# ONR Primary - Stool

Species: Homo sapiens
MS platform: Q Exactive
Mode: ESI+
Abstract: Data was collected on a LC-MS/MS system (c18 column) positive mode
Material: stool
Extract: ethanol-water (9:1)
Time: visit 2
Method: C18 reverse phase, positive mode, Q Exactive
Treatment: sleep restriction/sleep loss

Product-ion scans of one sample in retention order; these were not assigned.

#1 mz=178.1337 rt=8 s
strong (>30%): 178.135
medium (5-30%): 119.049
weak (<5%): 58.065 74.070 88.022 90.108 131.974

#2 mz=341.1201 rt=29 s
strong (>30%): 341.121
medium (5-30%): 70.066 84.081 180.986 231.962 277.948 286.871 309.093 323.162

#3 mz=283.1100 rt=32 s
strong (>30%): 50.971 70.065 84.081 111.971 123.079 164.105 236.857 252.977

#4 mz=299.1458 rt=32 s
strong (>30%): 299.147
weak (<5%): 70.065 84.081 163.039 198.928 281.136

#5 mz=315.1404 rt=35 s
strong (>30%): 315.141
weak (<5%): 60.931 135.003 136.119

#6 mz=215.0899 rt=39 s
strong (>30%): 70.066 84.960 176.938 185.048 203.059 215.089
medium (5-30%): 72.081 76.963 158.928 167.071 187.076 204.934

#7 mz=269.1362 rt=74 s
strong (>30%): 269.136
medium (5-30%): 177.093

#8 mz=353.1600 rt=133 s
strong (>30%): 353.157
medium (5-30%): 221.081
weak (<5%): 253.226

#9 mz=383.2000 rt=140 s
strong (>30%): 383.205
medium (5-30%): 365.193
weak (<5%): 103.083 132.001 357.912

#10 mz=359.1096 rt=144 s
strong (>30%): 359.111
medium (5-30%): 162.029
weak (<5%): 124.048 142.023 205.908

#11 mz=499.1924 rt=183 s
strong (>30%): 181.050 499.188
medium (5-30%): 75.967 139.916 481.243

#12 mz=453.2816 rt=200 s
strong (>30%): 453.283
weak (<5%): 91.096 121.064 123.081 137.059 167.069 277.251 296.985 428.297 435.229 435.278

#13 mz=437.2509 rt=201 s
strong (>30%): 69.033 70.066 88.014 95.050 109.065 123.080 137.060 145.101 182.172 419.242

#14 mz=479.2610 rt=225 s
strong (>30%): 62.038 69.034 81.070 85.065 97.065 99.044 99.907 107.049 107.085 109.065 123.081 125.096 127.112 145.101 151.112 153.091 163.112 181.050 194.894 249.148 277.848 332.714

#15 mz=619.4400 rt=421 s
strong (>30%): 619.445
medium (5-30%): 51.913 81.070 93.070 95.085 107.086 125.097 193.153 550.321 602.415

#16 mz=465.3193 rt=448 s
strong (>30%): 465.318
medium (5-30%): 55.055 57.070 67.055 71.086 81.070 89.060 95.086 109.101 147.117 161.096 182.073 413.043

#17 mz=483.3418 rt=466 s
strong (>30%): 483.344
medium (5-30%): 57.070 81.070 83.086 95.086 97.101 109.101 113.082 121.101 125.096 133.101 155.199 167.107 191.107 209.117 426.510
weak (<5%): 54.951

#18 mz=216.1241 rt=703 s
strong (>30%): 216.126
medium (5-30%): 61.923 134.071 148.087 174.103 175.099

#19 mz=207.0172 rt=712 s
strong (>30%): 115.964 133.975
medium (5-30%): 116.972 165.113 165.991 184.001
weak (<5%): 83.060 124.087 148.087 156.991
